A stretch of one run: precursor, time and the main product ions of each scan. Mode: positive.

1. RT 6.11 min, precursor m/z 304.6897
moz:81.072 abundance:31; moz:100.116 abundance:31; moz:113.132 abundance:29; moz:113.962 abundance:24; moz:139.984 abundance:57; moz:148.956 abundance:32; moz:156.987 abundance:23; moz:159.081 abundance:29; moz:171.976 abundance:94; moz:173.973 abundance:100; moz:179.179 abundance:28; moz:187.109 abundance:47; moz:189.080 abundance:37; moz:191.105 abundance:20; moz:210.137 abundance:29; moz:229.106 abundance:32; moz:236.910 abundance:28; moz:237.168 abundance:31; moz:261.985 abundance:24; moz:280.910 abundance:26; moz:287.205 abundance:23; moz:292.175 abundance:22; moz:293.185 abundance:95; moz:293.687 abundance:81; moz:294.152 abundance:29; moz:294.178 abundance:25; moz:294.680 abundance:24; moz:303.141 abundance:39

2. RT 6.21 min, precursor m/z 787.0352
moz:157.132 abundance:10; moz:173.983 abundance:10; moz:175.132 abundance:8; moz:217.107 abundance:12; moz:245.153 abundance:9; moz:277.174 abundance:8; moz:314.111 abundance:7; moz:314.203 abundance:8; moz:328.855 abundance:12; moz:332.851 abundance:11; moz:337.107 abundance:10; moz:403.349 abundance:8; moz:407.085 abundance:10; moz:407.372 abundance:7; moz:440.959 abundance:7; moz:448.319 abundance:12; moz:550.927 abundance:8; moz:621.279 abundance:7; moz:692.190 abundance:8; moz:700.036 abundance:8; moz:783.060 abundance:8; moz:783.484 abundance:8; moz:783.591 abundance:15; moz:784.198 abundance:13; moz:784.572 abundance:8; moz:784.856 abundance:9; moz:785.521 abundance:32; moz:787.041 abundance:100

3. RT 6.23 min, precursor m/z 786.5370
moz:157.101 abundance:7; moz:158.108 abundance:5; moz:166.122 abundance:6; moz:175.040 abundance:6; moz:175.132 abundance:7; moz:187.148 abundance:6; moz:286.003 abundance:5; moz:320.228 abundance:5; moz:322.167 abundance:5; moz:328.288 abundance:5; moz:339.096 abundance:6; moz:347.884 abundance:6; moz:365.129 abundance:12; moz:389.248 abundance:5; moz:469.323 abundance:5; moz:487.102 abundance:6; moz:505.055 abundance:5; moz:593.439 abundance:5; moz:620.271 abundance:5; moz:643.441 abundance:6; moz:730.550 abundance:6; moz:737.457 abundance:5; moz:742.050 abundance:7; moz:775.522 abundance:6; moz:783.542 abundance:11; moz:784.071 abundance:8; moz:784.566 abundance:5; moz:786.538 abundance:100

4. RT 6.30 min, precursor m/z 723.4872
moz:117.087 abundance:7; moz:137.105 abundance:8; moz:175.125 abundance:6; moz:207.013 abundance:4; moz:233.178 abundance:5; moz:327.084 abundance:3; moz:336.949 abundance:4; moz:383.151 abundance:9; moz:439.198 abundance:26; moz:440.213 abundance:5; moz:495.264 abundance:15; moz:496.269 abundance:7; moz:551.325 abundance:50; moz:552.333 abundance:7; moz:607.387 abundance:58; moz:608.344 abundance:3; moz:608.396 abundance:14; moz:609.214 abundance:4; moz:609.391 abundance:5; moz:656.083 abundance:3; moz:663.450 abundance:100; moz:663.563 abundance:4; moz:664.460 abundance:54; moz:664.539 abundance:7; moz:665.466 abundance:19; moz:685.438 abundance:52; moz:686.440 abundance:13; moz:707.452 abundance:6

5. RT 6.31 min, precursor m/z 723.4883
moz:99.078 abundance:4; moz:117.088 abundance:4; moz:439.203 abundance:6; moz:495.272 abundance:17; moz:496.282 abundance:4; moz:551.329 abundance:26; moz:552.334 abundance:10; moz:553.337 abundance:5; moz:607.390 abundance:36; moz:608.395 abundance:18; moz:609.403 abundance:5; moz:663.454 abundance:100; moz:664.461 abundance:30; moz:665.459 abundance:14; moz:685.435 abundance:31; moz:686.436 abundance:8; moz:687.442 abundance:3

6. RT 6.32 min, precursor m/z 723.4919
moz:108.085 abundance:4; moz:327.077 abundance:4; moz:383.140 abundance:6; moz:439.202 abundance:12; moz:495.267 abundance:26; moz:496.268 abundance:13; moz:551.326 abundance:35; moz:552.331 abundance:10; moz:553.338 abundance:3; moz:607.395 abundance:42; moz:608.396 abundance:14; moz:609.403 abundance:5; moz:663.453 abundance:100; moz:664.456 abundance:52; moz:665.459 abundance:8; moz:685.433 abundance:36; moz:686.430 abundance:5; moz:686.451 abundance:4

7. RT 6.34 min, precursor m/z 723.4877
moz:439.204 abundance:6; moz:495.267 abundance:19; moz:496.270 abundance:4; moz:551.331 abundance:20; moz:552.332 abundance:8; moz:607.392 abundance:32; moz:608.400 abundance:11; moz:663.453 abundance:100; moz:664.455 abundance:45; moz:665.458 abundance:15; moz:685.435 abundance:35; moz:686.433 abundance:7

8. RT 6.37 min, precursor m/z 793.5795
moz:87.042 abundance:12; moz:99.081 abundance:31; moz:101.091 abundance:15; moz:108.081 abundance:19; moz:115.075 abundance:22; moz:117.089 abundance:41; moz:137.106 abundance:36; moz:159.140 abundance:26; moz:166.128 abundance:41; moz:175.131 abundance:72; moz:195.149 abundance:13; moz:204.152 abundance:15; moz:233.172 abundance:100; moz:262.193 abundance:74; moz:291.216 abundance:28; moz:292.220 abundance:15; moz:349.268 abundance:26; moz:368.276 abundance:12; moz:407.296 abundance:15; moz:483.365 abundance:13; moz:524.388 abundance:16; moz:541.388 abundance:13; moz:551.331 abundance:14; moz:593.058 abundance:13; moz:600.416 abundance:12; moz:692.585 abundance:12; moz:755.362 abundance:19; moz:772.289 abundance:14

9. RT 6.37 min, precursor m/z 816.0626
moz:133.056 abundance:7; moz:148.087 abundance:7; moz:162.946 abundance:8; moz:175.127 abundance:9; moz:179.064 abundance:8; moz:186.126 abundance:8; moz:201.164 abundance:9; moz:249.108 abundance:6; moz:256.156 abundance:6; moz:307.264 abundance:6; moz:326.772 abundance:7; moz:355.077 abundance:6; moz:360.250 abundance:7; moz:389.774 abundance:6; moz:491.072 abundance:7; moz:496.848 abundance:10; moz:505.350 abundance:7; moz:663.312 abundance:6; moz:702.967 abundance:7; moz:768.691 abundance:6; moz:778.728 abundance:9; moz:779.250 abundance:8; moz:790.463 abundance:7; moz:795.524 abundance:7; moz:804.555 abundance:6; moz:813.600 abundance:6; moz:814.549 abundance:39; moz:816.064 abundance:100

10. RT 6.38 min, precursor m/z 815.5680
moz:115.073 abundance:7; moz:137.105 abundance:7; moz:150.125 abundance:6; moz:268.976 abundance:7; moz:299.060 abundance:15; moz:299.254 abundance:6; moz:301.196 abundance:6; moz:302.209 abundance:7; moz:337.117 abundance:6; moz:389.267 abundance:5; moz:413.376 abundance:6; moz:465.185 abundance:7; moz:505.332 abundance:6; moz:551.178 abundance:6; moz:563.906 abundance:10; moz:593.264 abundance:6; moz:603.411 abundance:7; moz:607.414 abundance:6; moz:641.396 abundance:9; moz:679.477 abundance:9; moz:686.457 abundance:6; moz:687.436 abundance:5; moz:730.895 abundance:6; moz:746.791 abundance:7; moz:772.945 abundance:6; moz:775.352 abundance:6; moz:813.586 abundance:14; moz:815.558 abundance:100

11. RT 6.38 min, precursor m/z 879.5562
moz:157.122 abundance:5; moz:193.113 abundance:7; moz:195.146 abundance:7; moz:216.154 abundance:6; moz:217.103 abundance:100; moz:218.109 abundance:24; moz:273.213 abundance:5; moz:302.078 abundance:5; moz:337.104 abundance:5; moz:351.247 abundance:6; moz:365.144 abundance:7; moz:378.276 abundance:9; moz:400.947 abundance:9; moz:403.046 abundance:6; moz:433.301 abundance:6; moz:447.309 abundance:7; moz:656.490 abundance:5; moz:708.982 abundance:7; moz:709.279 abundance:8; moz:732.001 abundance:5; moz:786.029 abundance:5; moz:835.629 abundance:5; moz:856.168 abundance:7; moz:862.537 abundance:5; moz:863.222 abundance:5; moz:877.152 abundance:5; moz:877.500 abundance:7; moz:877.654 abundance:5

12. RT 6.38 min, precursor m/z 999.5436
moz:157.119 abundance:3; moz:191.068 abundance:3; moz:337.104 abundance:100; moz:338.107 abundance:16; moz:338.142 abundance:3; moz:349.260 abundance:5; moz:685.428 abundance:15; moz:686.445 abundance:9; moz:687.435 abundance:5

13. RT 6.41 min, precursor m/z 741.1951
moz:117.086 abundance:14; moz:149.043 abundance:18; moz:221.086 abundance:10; moz:225.024 abundance:13; moz:239.096 abundance:27; moz:281.051 abundance:26; moz:299.059 abundance:100; moz:300.067 abundance:29; moz:341.017 abundance:34; moz:342.022 abundance:14; moz:344.981 abundance:11; moz:355.074 abundance:18; moz:356.069 abundance:12; moz:359.027 abundance:33; moz:360.032 abundance:20; moz:361.023 abundance:10; moz:415.040 abundance:20; moz:418.038 abundance:10; moz:429.091 abundance:47; moz:430.085 abundance:10; moz:431.093 abundance:11; moz:432.106 abundance:10; moz:433.305 abundance:13; moz:503.106 abundance:56; moz:504.109 abundance:30; moz:505.107 abundance:9; moz:612.414 abundance:11; moz:685.434 abundance:10

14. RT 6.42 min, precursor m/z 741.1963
moz:149.045 abundance:7; moz:167.053 abundance:10; moz:221.083 abundance:8; moz:225.042 abundance:8; moz:239.094 abundance:19; moz:281.052 abundance:24; moz:282.049 abundance:9; moz:295.099 abundance:19; moz:299.061 abundance:100; moz:300.064 abundance:34; moz:301.062 abundance:30; moz:341.015 abundance:7; moz:344.972 abundance:8; moz:355.069 abundance:35; moz:356.067 abundance:11; moz:357.066 abundance:7; moz:359.028 abundance:28; moz:360.028 abundance:11; moz:361.032 abundance:12; moz:415.037 abundance:16; moz:416.035 abundance:14; moz:429.087 abundance:44; moz:430.087 abundance:25; moz:431.096 abundance:9; moz:432.086 abundance:6; moz:503.107 abundance:86; moz:504.111 abundance:41; moz:505.120 abundance:11

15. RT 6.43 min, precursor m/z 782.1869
moz:107.083 abundance:13; moz:117.097 abundance:12; moz:124.080 abundance:15; moz:223.065 abundance:12; moz:226.058 abundance:20; moz:268.995 abundance:16; moz:286.013 abundance:12; moz:291.219 abundance:11; moz:299.062 abundance:29; moz:355.070 abundance:29; moz:356.073 abundance:37; moz:357.067 abundance:16; moz:360.029 abundance:20; moz:371.096 abundance:21; moz:371.123 abundance:12; moz:373.107 abundance:23; moz:374.106 abundance:23; moz:391.335 abundance:14; moz:429.079 abundance:16; moz:431.101 abundance:11; moz:447.116 abundance:20; moz:448.130 abundance:17; moz:495.262 abundance:18; moz:607.397 abundance:17; moz:657.483 abundance:13; moz:663.450 abundance:34; moz:779.624 abundance:11; moz:782.188 abundance:100

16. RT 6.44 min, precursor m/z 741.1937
moz:149.043 abundance:23; moz:221.084 abundance:8; moz:225.030 abundance:8; moz:239.096 abundance:23; moz:281.051 abundance:17; moz:282.053 abundance:11; moz:285.016 abundance:8; moz:295.103 abundance:11; moz:299.064 abundance:100; moz:300.063 abundance:38; moz:301.056 abundance:30; moz:337.107 abundance:8; moz:341.022 abundance:10; moz:355.069 abundance:18; moz:356.072 abundance:19; moz:357.064 abundance:10; moz:359.027 abundance:41; moz:360.023 abundance:19; moz:415.039 abundance:12; moz:416.031 abundance:14; moz:417.019 abundance:9; moz:429.089 abundance:62; moz:430.088 abundance:26; moz:431.090 abundance:12; moz:433.301 abundance:11; moz:503.104 abundance:63; moz:504.107 abundance:34; moz:505.120 abundance:9

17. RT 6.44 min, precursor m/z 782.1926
moz:87.037 abundance:16; moz:122.051 abundance:19; moz:125.092 abundance:15; moz:175.115 abundance:16; moz:175.131 abundance:35; moz:199.162 abundance:16; moz:223.092 abundance:24; moz:224.064 abundance:15; moz:241.050 abundance:15; moz:298.101 abundance:20; moz:300.066 abundance:16; moz:337.100 abundance:24; moz:356.069 abundance:25; moz:359.026 abundance:24; moz:360.025 abundance:28; moz:371.101 abundance:25; moz:371.145 abundance:15; moz:373.108 abundance:29; moz:374.083 abundance:22; moz:414.291 abundance:24; moz:426.099 abundance:16; moz:430.090 abundance:24; moz:431.080 abundance:30; moz:433.794 abundance:16; moz:440.244 abundance:23; moz:480.819 abundance:15; moz:779.366 abundance:20; moz:782.182 abundance:100

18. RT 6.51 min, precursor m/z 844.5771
moz:174.012 abundance:6; moz:202.162 abundance:5; moz:238.983 abundance:5; moz:243.163 abundance:12; moz:299.042 abundance:5; moz:300.219 abundance:7; moz:337.105 abundance:6; moz:338.117 abundance:5; moz:342.119 abundance:10; moz:362.158 abundance:9; moz:365.142 abundance:6; moz:371.102 abundance:5; moz:382.299 abundance:8; moz:478.990 abundance:5; moz:505.005 abundance:6; moz:529.098 abundance:8; moz:619.398 abundance:5; moz:676.973 abundance:6; moz:736.864 abundance:5; moz:761.009 abundance:5; moz:765.368 abundance:10; moz:774.975 abundance:6; moz:793.470 abundance:6; moz:812.531 abundance:7; moz:835.958 abundance:7; moz:842.607 abundance:11; moz:843.066 abundance:5; moz:844.584 abundance:100

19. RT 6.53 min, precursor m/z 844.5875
moz:90.974 abundance:5; moz:99.073 abundance:5; moz:117.088 abundance:5; moz:175.136 abundance:6; moz:208.014 abundance:8; moz:215.143 abundance:7; moz:233.154 abundance:4; moz:337.102 abundance:7; moz:387.234 abundance:5; moz:395.024 abundance:9; moz:401.968 abundance:5; moz:438.278 abundance:6; moz:501.211 abundance:6; moz:505.332 abundance:5; moz:505.866 abundance:6; moz:534.882 abundance:6; moz:544.786 abundance:5; moz:555.034 abundance:5; moz:559.055 abundance:4; moz:563.059 abundance:6; moz:577.122 abundance:5; moz:735.388 abundance:5; moz:761.774 abundance:6; moz:782.129 abundance:5; moz:799.260 abundance:5; moz:822.555 abundance:6; moz:842.731 abundance:6; moz:844.581 abundance:100

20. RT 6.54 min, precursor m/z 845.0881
moz:117.089 abundance:12; moz:179.070 abundance:8; moz:185.107 abundance:12; moz:191.181 abundance:9; moz:251.231 abundance:15; moz:295.166 abundance:10; moz:299.300 abundance:8; moz:338.109 abundance:10; moz:371.185 abundance:10; moz:389.776 abundance:11; moz:407.371 abundance:10; moz:419.026 abundance:9; moz:420.735 abundance:11; moz:429.024 abundance:11; moz:447.333 abundance:14; moz:473.280 abundance:9; moz:505.003 abundance:9; moz:506.352 abundance:10; moz:510.719 abundance:9; moz:553.333 abundance:9; moz:555.088 abundance:8; moz:563.377 abundance:27; moz:680.487 abundance:10; moz:739.958 abundance:9; moz:802.052 abundance:9; moz:842.601 abundance:24; moz:843.574 abundance:27; moz:845.087 abundance:100

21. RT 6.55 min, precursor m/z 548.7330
moz:99.080 abundance:48; moz:101.094 abundance:48; moz:108.084 abundance:100; moz:115.073 abundance:42; moz:117.086 abundance:58; moz:164.077 abundance:35; moz:175.137 abundance:51; moz:176.138 abundance:40; moz:195.132 abundance:58; moz:203.162 abundance:43; moz:204.155 abundance:37; moz:215.163 abundance:31; moz:233.178 abundance:38; moz:241.948 abundance:31; moz:280.259 abundance:38; moz:329.174 abundance:34; moz:341.178 abundance:28; moz:345.034 abundance:26; moz:346.879 abundance:49; moz:352.249 abundance:29; moz:412.980 abundance:26; moz:481.336 abundance:28; moz:493.993 abundance:55; moz:502.144 abundance:26; moz:508.004 abundance:31; moz:526.068 abundance:26; moz:546.492 abundance:28; moz:546.927 abundance:40

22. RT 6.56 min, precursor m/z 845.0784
moz:137.130 abundance:8; moz:186.119 abundance:16; moz:213.090 abundance:5; moz:215.167 abundance:9; moz:233.173 abundance:9; moz:297.078 abundance:6; moz:302.197 abundance:7; moz:306.901 abundance:8; moz:337.110 abundance:12; moz:338.274 abundance:8; moz:369.133 abundance:5; moz:389.259 abundance:6; moz:391.047 abundance:7; moz:400.247 abundance:11; moz:417.240 abundance:9; moz:428.832 abundance:7; moz:475.296 abundance:6; moz:498.195 abundance:7; moz:526.266 abundance:7; moz:563.501 abundance:7; moz:758.936 abundance:8; moz:795.670 abundance:6; moz:807.578 abundance:6; moz:814.560 abundance:8; moz:842.099 abundance:10; moz:843.111 abundance:6; moz:843.381 abundance:6; moz:845.074 abundance:100

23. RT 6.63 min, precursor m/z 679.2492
moz:115.078 abundance:4; moz:117.096 abundance:6; moz:209.136 abundance:4; moz:227.199 abundance:8; moz:243.093 abundance:6; moz:294.164 abundance:5; moz:308.266 abundance:5; moz:337.107 abundance:92; moz:338.108 abundance:16; moz:359.019 abundance:5; moz:365.136 abundance:100; moz:365.973 abundance:5; moz:366.138 abundance:35; moz:366.175 abundance:5; moz:367.138 abundance:5; moz:368.257 abundance:5; moz:370.841 abundance:4; moz:375.228 abundance:6; moz:391.046 abundance:5; moz:408.289 abundance:5; moz:411.428 abundance:4; moz:501.365 abundance:6; moz:531.300 abundance:5; moz:663.457 abundance:5; moz:664.444 abundance:5; moz:676.486 abundance:6; moz:677.327 abundance:4; moz:677.466 abundance:5

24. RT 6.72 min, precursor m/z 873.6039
moz:99.076 abundance:5; moz:117.090 abundance:9; moz:157.101 abundance:6; moz:171.061 abundance:7; moz:175.130 abundance:11; moz:190.905 abundance:10; moz:195.151 abundance:8; moz:214.980 abundance:6; moz:331.231 abundance:6; moz:337.102 abundance:10; moz:412.221 abundance:7; moz:483.074 abundance:6; moz:509.450 abundance:6; moz:516.703 abundance:6; moz:534.389 abundance:8; moz:541.308 abundance:8; moz:563.352 abundance:6; moz:679.517 abundance:7; moz:697.102 abundance:5; moz:747.522 abundance:6; moz:760.163 abundance:8; moz:809.823 abundance:8; moz:812.215 abundance:6; moz:871.270 abundance:6; moz:871.572 abundance:6; moz:871.629 abundance:7; moz:872.082 abundance:6; moz:873.601 abundance:100

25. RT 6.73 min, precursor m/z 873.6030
moz:81.028 abundance:7; moz:139.054 abundance:7; moz:175.129 abundance:7; moz:177.119 abundance:8; moz:206.140 abundance:9; moz:233.173 abundance:6; moz:265.024 abundance:6; moz:311.108 abundance:6; moz:389.246 abundance:7; moz:454.795 abundance:10; moz:469.101 abundance:8; moz:490.803 abundance:6; moz:519.140 abundance:5; moz:525.202 abundance:6; moz:621.372 abundance:6; moz:629.435 abundance:6; moz:654.935 abundance:7; moz:686.912 abundance:7; moz:690.692 abundance:6; moz:739.496 abundance:8; moz:756.321 abundance:6; moz:795.560 abundance:6; moz:809.615 abundance:6; moz:816.084 abundance:5; moz:847.043 abundance:8; moz:871.112 abundance:6; moz:871.621 abundance:14; moz:873.606 abundance:100

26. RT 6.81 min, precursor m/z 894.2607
moz:186.124 abundance:16; moz:223.058 abundance:18; moz:244.169 abundance:12; moz:283.043 abundance:11; moz:295.110 abundance:13; moz:297.076 abundance:18; moz:299.061 abundance:23; moz:301.065 abundance:15; moz:355.070 abundance:100; moz:356.069 abundance:52; moz:357.070 abundance:22; moz:358.072 abundance:13; moz:359.038 abundance:31; moz:371.101 abundance:82; moz:372.108 abundance:37; moz:373.082 abundance:17; moz:373.097 abundance:23; moz:415.036 abundance:19; moz:429.084 abundance:38; moz:430.091 abundance:16; moz:431.089 abundance:16; moz:445.120 abundance:50; moz:446.122 abundance:15; moz:447.120 abundance:16; moz:504.105 abundance:12; moz:505.103 abundance:13; moz:579.120 abundance:17; moz:815.212 abundance:19

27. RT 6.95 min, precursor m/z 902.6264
moz:158.986 abundance:7; moz:175.131 abundance:7; moz:177.108 abundance:8; moz:217.010 abundance:9; moz:217.099 abundance:10; moz:287.073 abundance:7; moz:308.868 abundance:7; moz:371.253 abundance:7; moz:409.194 abundance:6; moz:412.009 abundance:6; moz:505.337 abundance:6; moz:564.364 abundance:8; moz:637.015 abundance:7; moz:669.022 abundance:7; moz:679.468 abundance:9; moz:742.060 abundance:6; moz:789.753 abundance:8; moz:823.989 abundance:6; moz:836.595 abundance:7; moz:842.724 abundance:6; moz:851.050 abundance:7; moz:858.235 abundance:7; moz:867.266 abundance:7; moz:876.051 abundance:6; moz:895.769 abundance:7; moz:900.660 abundance:6; moz:900.937 abundance:6; moz:902.631 abundance:100

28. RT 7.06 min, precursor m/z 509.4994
moz:109.098 abundance:33; moz:119.083 abundance:50; moz:183.016 abundance:34; moz:226.117 abundance:32; moz:243.249 abundance:83; moz:253.274 abundance:39; moz:254.241 abundance:34; moz:254.978 abundance:32; moz:265.878 abundance:33; moz:271.272 abundance:100; moz:272.277 abundance:66; moz:281.320 abundance:49; moz:282.275 abundance:83; moz:283.279 abundance:84; moz:299.306 abundance:63; moz:299.327 abundance:43; moz:310.307 abundance:74; moz:316.795 abundance:47; moz:336.797 abundance:43; moz:359.805 abundance:37; moz:381.802 abundance:45; moz:423.724 abundance:34; moz:426.794 abundance:47; moz:442.817 abundance:34; moz:485.008 abundance:36; moz:487.044 abundance:33; moz:488.855 abundance:36; moz:489.801 abundance:87

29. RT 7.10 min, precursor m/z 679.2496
moz:124.085 abundance:3; moz:140.055 abundance:3; moz:179.125 abundance:4; moz:337.103 abundance:48; moz:338.103 abundance:5; moz:365.135 abundance:100; moz:366.136 abundance:12; moz:367.139 abundance:4; moz:382.903 abundance:3; moz:677.431 abundance:3

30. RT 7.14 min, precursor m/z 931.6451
moz:99.077 abundance:9; moz:119.960 abundance:8; moz:137.104 abundance:9; moz:199.996 abundance:8; moz:217.030 abundance:9; moz:294.212 abundance:12; moz:337.100 abundance:7; moz:347.139 abundance:7; moz:360.751 abundance:12; moz:368.932 abundance:7; moz:435.923 abundance:10; moz:448.278 abundance:10; moz:534.840 abundance:33; moz:572.393 abundance:12; moz:662.897 abundance:6; moz:737.480 abundance:7; moz:802.953 abundance:6; moz:863.990 abundance:6; moz:864.183 abundance:8; moz:871.969 abundance:6; moz:908.110 abundance:6; moz:929.173 abundance:13; moz:930.083 abundance:7; moz:931.639 abundance:100

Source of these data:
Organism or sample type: Homo sapiens
Acquired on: maXis
Material: feces
Clinical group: healthy
Study: DrugMetabolism
